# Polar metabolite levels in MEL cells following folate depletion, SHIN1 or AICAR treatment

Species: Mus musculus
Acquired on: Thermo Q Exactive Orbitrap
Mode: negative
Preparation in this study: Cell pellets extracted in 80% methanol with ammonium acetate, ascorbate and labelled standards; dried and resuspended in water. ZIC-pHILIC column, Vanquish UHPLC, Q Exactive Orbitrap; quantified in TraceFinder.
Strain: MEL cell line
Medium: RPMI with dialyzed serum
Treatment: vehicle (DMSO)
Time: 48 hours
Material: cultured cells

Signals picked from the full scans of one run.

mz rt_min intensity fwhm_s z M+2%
477.068 4.70 3.4e5 27 - -
329.012 4.70 3.3e5 10 - -
480.992 4.70 3.0e5 6 - -
221.018 4.70 3.0e5 10 - -
330.015 4.70 2.9e5 10 - -
313.037 4.70 2.8e5 18 - -
199.072 4.70 2.6e5 17 - -
191.039 4.70 2.5e5 23 - -
307.030 4.70 2.5e5 16 - -
158.046 4.70 2.2e5 20 - -
378.072 4.70 2.2e5 18 - -
259.026 4.70 1.9e5 13 - -
364.088 4.70 1.9e5 24 - -
513.018 4.70 1.7e5 13 - -
227.019 4.70 1.5e5 23 - -
89.002 4.70 1.3e5 9 - -
332.042 4.70 1.1e5 14 - -
160.061 4.70 1.1e5 47 - -
315.083 4.70 1.0e5 34 - -
321.027 4.70 9.5e4 18 - -
151.003 4.70 8.9e4 11 - -
517.063 4.70 8.9e4 21 - -
91.028 4.72 4.3e5 20 - -
361.039 4.72 2.9e5 21 - -
477.051 4.72 2.2e5 18 - -
116.007 4.72 2.2e5 21 - -
275.057 4.72 1.4e5 13 - -
169.014 4.72 1.3e5 33 - -
166.051 4.72 1.2e5 30 - -
89.047 4.72 1.2e5 10 - -
347.062 4.72 1.1e5 40 - -
305.070 4.72 8.6e4 13 - -
137.035 4.74 5.5e5 6 - -
509.078 4.74 4.2e5 14 1 -
182.994 4.74 2.3e5 7 - -
276.072 4.74 1.6e5 21 - -
121.040 4.74 1.2e5 47 - -
645.017 4.74 1.0e5 17 - -
289.067 4.74 9.6e4 36 - -
388.020 4.74 8.5e4 18 - -
89.015 4.74 8.2e4 11 - -
89.017 4.74 7.3e4 10 - -
181.062 4.74 6.8e4 23 - -
379.068 4.77 6.5e5 21 - -
73.029 4.77 6.3e5 20 - -
481.023 4.77 3.8e5 20 - -
164.071 4.77 3.5e5 6 - -
290.056 4.77 3.1e5 14 - -
432.118 4.77 2.5e5 26 - -
206.066 4.77 2.5e5 31 - -
243.050 4.77 2.0e5 13 - -
306.087 4.77 1.7e5 16 - -
112.971 4.77 1.2e5 9 - -
141.019 4.77 1.2e5 36 - -
407.027 4.77 1.1e5 19 - -
392.051 4.77 1.0e5 34 - -
434.027 4.77 9.8e4 17 - -
225.051 4.77 9.3e4 9 - -
525.072 4.77 9.3e4 17 - -
303.035 4.77 9.0e4 21 - -
189.057 4.77 9.0e4 9 - -
198.965 4.77 8.6e4 30 - -
218.103 4.79 9.4e5 33 1 -
566.089 4.79 8.7e5 23 - -
218.030 4.79 6.9e5 29 1 -
182.990 4.79 6.3e5 38 - -
307.084 4.79 5.8e5 21 - -
112.004 4.79 5.1e5 24 - -
117.022 4.79 4.8e5 14 - -
498.109 4.79 4.4e5 18 - -
320.955 4.79 4.1e5 48 - -
210.040 4.79 3.5e5 17 - -
440.068 4.79 3.5e5 17 - -
132.030 4.79 1.8e5 16 - -
171.030 4.79 1.5e5 26 - -
377.053 4.79 1.4e5 40 - -
116.983 4.79 1.2e5 57 - -
154.087 4.79 1.1e5 34 - -
163.051 4.79 1.1e5 20 - -
244.022 4.79 1.1e5 18 - -
122.024 4.79 1.1e5 24 - -
138.019 4.79 9.2e4 60 - -
227.201 4.79 8.4e4 29 - -
467.026 4.79 8.4e4 14 - -
139.999 4.79 7.5e4 33 - -
449.073 4.79 7.0e4 23 - -
83.014 4.81 2.7e5 27 - -
709.071 4.81 2.7e5 40 - -
333.046 4.81 2.6e5 30 - -
119.035 4.81 2.6e5 37 - -
157.123 4.81 2.5e5 44 - -
96.977 4.81 2.3e5 76 - -
194.042 4.81 1.7e5 27 - -
435.058 4.81 1.7e5 23 - -
96.993 4.81 1.7e5 16 - -
131.035 4.81 1.4e5 21 - -
243.080 4.81 1.1e5 20 - -
112.040 4.81 1.0e5 78 - -
198.004 4.81 8.6e4 19 - -
448.054 4.81 7.3e4 16 - -
129.055 4.81 7.2e4 69 - -
181.998 4.81 6.7e4 31 - -
188.056 4.81 6.5e4 9 - -
104.035 4.84 2.5e5 17 - -
325.004 4.84 2.3e5 33 - -
172.001 4.84 1.7e5 24 - -
100.012 4.84 1.7e5 28 - -
149.051 4.84 7.4e4 11 - -
115.076 4.84 6.7e4 52 - -
261.049 4.84 6.4e4 10 - -
451.086 4.86 1.6e5 14 - -
437.037 4.86 1.2e5 11 - -
261.025 4.86 1.1e5 31 - -
380.072 4.86 9.2e4 13 - -
507.079 4.86 7.4e4 21 - -
479.083 4.89 5.3e5 17 - -
164.071 4.89 5.2e5 14 - -
567.090 4.89 2.3e5 24 - -
117.016 4.89 1.7e5 13 - -
472.094 4.89 1.7e5 36 - -
139.051 4.89 1.3e5 34 - -
303.016 4.89 1.3e5 19 - -
143.018 4.89 1.3e5 34 - -
163.113 4.89 9.7e4 14 - -
308.087 4.89 9.4e4 16 - -
725.044 4.89 8.0e4 14 - -
114.056 4.89 6.2e4 40 - -
267.062 4.89 6.1e4 27 - -
473.035 4.91 2.0e5 27 - -
549.089 4.91 1.5e5 31 - -
337.067 4.91 9.7e4 30 - -
324.007 4.91 7.5e4 14 - -
392.064 4.93 3.1e5 30 1 -
390.036 4.93 2.8e5 19 - -
409.043 4.93 1.4e5 27 - -
234.061 4.93 1.1e5 49 - -
391.068 4.93 1.1e5 29 - -
458.074 4.93 8.8e4 29 - -
170.996 4.93 6.2e4 11 - -
363.014 4.93 6.2e4 6 - -
114.019 4.96 8.7e5 37 - -
173.095 4.96 6.4e5 16 - -
175.041 4.96 4.3e5 6 - -
172.025 4.96 4.2e5 37 - -
172.958 4.96 4.2e5 6 - -
345.027 4.96 4.0e5 6 - -
393.048 4.96 3.7e5 33 - -
185.009 4.96 3.3e5 27 - -
420.046 4.96 2.8e5 27 - -
253.019 4.96 2.8e5 29 - -
113.996 4.96 2.7e5 6 - -
383.046 4.96 2.6e5 29 - -
273.072 4.96 2.5e5 63 - -
247.026 4.96 2.3e5 6 - -
212.020 4.96 2.3e5 6 - -
127.999 4.96 2.1e5 29 - -
133.040 4.96 2.0e5 14 - -
159.010 4.96 1.9e5 7 - -
217.052 4.96 1.8e5 11 - -
156.075 4.96 1.5e5 19 - -
365.053 4.96 1.5e5 41 - -
181.014 4.96 1.5e5 13 - -
379.032 4.96 1.2e5 11 - -
321.027 4.96 1.2e5 22 - -
169.098 4.96 1.1e5 109 - -
411.068 4.96 9.8e4 23 - -
482.083 4.96 9.8e4 20 - -
85.999 4.96 7.8e4 16 - -
349.022 4.96 7.7e4 10 - -
325.184 4.96 6.7e4 46 - -
350.072 4.96 6.5e4 7 - -
461.074 4.96 6.5e4 14 - -
319.067 4.98 2.8e5 26 - -
546.090 4.98 1.4e5 26 - -
351.056 4.98 7.2e4 42 - -
373.022 4.98 6.7e4 23 - -
82.030 4.98 6.7e4 52 - -
96.985 4.98 6.5e4 53 - -
382.062 4.98 6.2e4 30 - -
196.025 4.98 6.1e4 52 - -
101.024 5.00 7.3e5 23 1 -
95.980 5.00 3.4e5 69 - -
260.040 5.00 2.1e5 43 - -
139.015 5.00 1.4e5 11 - -
377.072 5.00 8.6e4 32 - -
535.074 5.00 8.3e4 23 - -
212.075 5.00 6.0e4 46 - -
76.970 5.03 4.2e5 73 - -
376.069 5.03 1.5e5 22 - -
129.038 5.03 1.2e5 78 - -
91.022 5.03 1.1e5 59 - -
147.049 5.03 1.1e5 59 - -
158.009 5.03 1.1e5 44 - -
420.059 5.03 7.9e4 16 - -
317.051 5.03 7.7e4 40 - -
305.051 5.05 1.9e5 49 - -
106.022 5.05 1.6e5 42 - -
341.099 5.05 9.3e4 24 - -
318.083 5.05 8.1e4 57 - -
563.137 5.05 7.3e4 19 - -
263.088 5.08 2.1e5 16 - -
412.073 5.08 7.2e4 20 - -
267.120 5.08 7.2e4 13 - -
332.042 5.08 6.6e4 47 - -
395.046 5.10 2.8e5 23 - -
258.061 5.10 2.0e5 47 - -
214.035 5.12 4.3e5 46 - -
401.057 5.12 3.0e5 20 - -
311.088 5.12 2.7e5 19 - -
88.040 5.12 2.1e5 52 - -
252.110 5.12 1.5e5 19 - -
301.067 5.12 1.2e5 73 - -
405.096 5.12 1.2e5 24 - -
820.573 5.12 9.0e4 30 - -
267.098 5.12 7.7e4 13 - -
490.100 5.12 7.4e4 26 - -
268.046 5.12 6.8e4 35 - -
402.981 5.12 6.5e4 23 - -
98.025 5.15 6.6e5 55 - -
378.085 5.15 5.4e5 19 1 -
367.052 5.15 5.1e5 23 1 -
349.058 5.15 4.0e5 20 1 -
239.067 5.15 3.8e5 45 - -
463.089 5.15 3.0e5 14 - -
377.088 5.15 1.6e5 16 - -
454.083 5.15 1.6e5 14 - -
257.041 5.15 1.4e5 20 - -
348.061 5.15 9.6e4 17 - -
277.073 5.15 9.2e4 20 - -
181.050 5.15 7.8e4 29 - -
462.093 5.15 7.7e4 13 - -
291.035 5.15 7.4e4 56 - -
240.012 5.15 7.3e4 22 - -
82.954 5.17 1.7e5 20 - -
249.025 5.17 1.6e5 30 - -
264.072 5.17 9.6e4 33 - -
217.016 5.17 7.8e4 33 - -
84.951 5.17 6.4e4 16 - -
288.007 5.17 6.2e4 45 - -
130.051 5.20 5.9e5 45 - -
260.046 5.20 4.8e5 36 - -
151.051 5.20 4.8e5 17 1 -
230.067 5.20 2.7e5 42 - -
84.045 5.20 1.4e5 52 - -
96.970 5.20 8.6e4 76 - -
372.057 5.20 7.1e4 46 - -
229.046 5.22 3.7e5 42 - -
244.046 5.22 3.4e5 65 - -
136.028 5.22 3.3e5 17 - -
429.078 5.22 1.9e5 42 - -
131.046 5.22 1.5e5 16 - -
140.046 5.22 1.3e5 10 - -
170.046 5.22 1.2e5 63 - -
195.041 5.22 1.2e5 22 - -
279.052 5.22 1.1e5 19 - -
341.080 5.22 1.1e5 16 - -
233.047 5.22 1.0e5 17 - -
263.058 5.22 8.2e4 24 - -
236.077 5.22 8.1e4 56 - -
113.035 5.22 7.3e4 49 - -
197.009 5.22 7.3e4 30 - -
110.024 5.24 4.6e5 68 - -
322.078 5.24 3.5e5 61 1 -
123.020 5.24 2.9e5 19 - -
290.051 5.24 1.6e5 37 - -
91.040 5.24 1.5e5 13 - -
103.999 5.24 1.4e5 88 - -
184.025 5.24 1.2e5 105 - -
74.025 5.24 9.8e4 65 - -
124.040 5.24 9.1e4 75 - -
103.040 5.24 8.6e4 40 - -
205.159 5.24 6.3e4 53 - -
259.045 5.29 2.1e5 43 - -
259.009 5.29 1.1e5 49 - -
201.051 5.29 8.5e4 27 - -
362.072 5.29 7.0e4 72 - -
100.985 5.32 5.3e5 129 - -
286.068 5.32 5.2e5 55 1 -
272.041 5.32 1.6e5 53 - -
116.928 5.32 1.3e5 86 - -
213.040 5.32 1.1e5 39 - -
125.024 5.32 7.7e4 30 - -
215.056 5.32 6.1e4 49 - -
399.068 5.34 6.9e4 39 - -
200.056 5.36 2.8e5 20 - -
245.077 5.39 4.8e5 20 1 -
288.053 5.39 2.8e5 33 - -
230.030 5.39 2.1e5 46 - -
140.035 5.39 1.4e5 68 - -
247.045 5.39 1.3e5 56 - -
175.048 5.39 7.8e4 16 - -
249.061 5.39 7.6e4 52 - -
376.052 5.39 7.2e4 48 - -
405.083 5.39 6.3e4 14 - -
288.041 5.41 4.2e5 14 - -
153.067 5.41 2.6e5 17 - -
373.089 5.41 2.3e5 76 - -
406.079 5.41 2.3e5 17 - -
251.003 5.41 2.1e5 14 - -
182.046 5.41 1.6e5 23 - -
302.069 5.41 1.5e5 16 - -
152.035 5.41 1.1e5 33 - -
212.056 5.41 1.0e5 52 - -
143.107 5.41 7.7e4 94 - -
491.084 5.41 7.4e4 17 - -
250.007 5.41 6.4e4 9 - -
210.002 5.41 6.2e4 39 - -
347.042 5.44 6.1e5 14 1 -
303.053 5.44 3.6e5 12 - -
116.035 5.44 2.6e5 95 - -
346.058 5.44 2.2e5 43 - -
275.057 5.44 1.6e5 19 - -
346.046 5.44 1.2e5 10 - -
173.026 5.44 1.1e5 14 - -
287.057 5.44 7.4e4 24 - -
238.127 5.44 7.0e4 66 - -
245.011 5.44 6.1e4 16 - -
269.058 5.44 6.1e4 10 - -
214.083 5.46 1.1e5 58 - -
231.062 5.46 1.1e5 29 - -
170.009 5.46 7.3e4 82 - -
318.051 5.48 3.1e5 14 - -
245.047 5.48 3.1e5 14 - -
81.046 5.48 2.4e5 16 - -
141.030 5.48 2.0e5 32 - -
246.061 5.48 2.0e5 65 - -
163.015 5.48 1.2e5 16 - -
239.140 5.48 9.5e4 95 - -
248.077 5.48 6.4e4 30 - -
188.056 5.48 6.1e4 49 - -
293.051 5.51 4.7e5 65 - -
225.051 5.51 3.0e5 16 - -
185.056 5.51 1.9e5 56 - -
270.025 5.51 1.7e5 38 - -
99.020 5.51 1.3e5 14 - -
211.024 5.51 1.1e5 46 - -
274.056 5.51 9.7e4 71 - -
187.072 5.51 9.4e4 24 - -
317.032 5.51 6.5e4 100 - -
318.063 5.53 3.3e5 33 - -
331.078 5.53 3.3e5 92 - -
136.101 5.53 2.4e5 22 - -
294.179 5.53 7.5e4 91 - -
304.036 5.53 7.2e4 59 - -
217.052 5.56 4.6e5 10 - -
203.019 5.56 3.5e5 6 - -
247.063 5.56 3.3e5 7 - -
146.017 5.56 1.8e5 140 - -
305.068 5.56 1.2e5 7 - -
290.057 5.56 1.2e5 16 - -
154.947 5.56 9.7e4 16 - -
216.056 5.56 8.6e4 20 - -
345.063 5.56 6.7e4 56 - -
182.057 5.60 8.2e5 17 1 -
256.046 5.60 3.7e5 59 - -
157.062 5.60 1.1e5 19 - -
293.997 5.60 7.6e4 59 - -
305.032 5.63 3.1e5 78 - -
198.954 5.63 8.9e4 62 - -
363.056 5.63 8.8e4 72 - -
294.993 5.65 2.6e5 76 - -
193.071 5.65 6.9e4 13 - -
183.041 5.68 1.4e5 49 - -
388.052 5.68 8.7e4 53 - -
313.041 5.68 8.1e4 36 - -
316.031 5.68 7.5e4 55 - -
276.053 5.68 6.8e4 16 - -
228.099 5.68 6.1e4 17 - -
343.052 5.70 2.6e5 25 - -
232.046 5.70 2.0e5 20 - -
351.037 5.70 1.3e5 84 - -
122.967 5.70 7.9e4 61 - -
104.035 5.72 2.9e5 17 - -
372.970 5.72 2.0e5 49 1 -
116.959 5.72 1.1e5 85 - -
88.004 5.75 5.7e5 62 - -
380.047 5.75 1.8e5 62 - -
158.993 5.75 1.2e5 27 - -
270.061 5.77 1.4e5 68 - -
154.051 5.77 9.8e4 72 - -
346.041 5.82 2.7e5 38 - -
267.098 5.85 6.7e4 17 - -
247.063 5.87 9.1e5 7 - -
321.063 5.87 5.9e5 6 - -
319.048 5.87 5.8e5 6 - -
335.079 5.87 5.6e5 6 - -
231.031 5.87 5.5e5 13 - -
275.058 5.87 5.5e5 6 - -
217.052 5.87 4.1e5 6 - -
188.020 5.87 3.9e5 56 - -
172.958 5.87 3.7e5 39 - -
215.067 5.87 2.7e5 6 - -
127.003 5.87 2.4e5 84 - -
283.057 5.87 2.2e5 6 - -
391.068 5.87 2.2e5 6 - -
333.063 5.87 1.7e5 17 - -
277.037 5.87 1.7e5 69 - -
232.924 5.87 1.6e5 10 - -
345.046 5.87 1.4e5 9 - -
212.020 5.87 1.3e5 13 - -
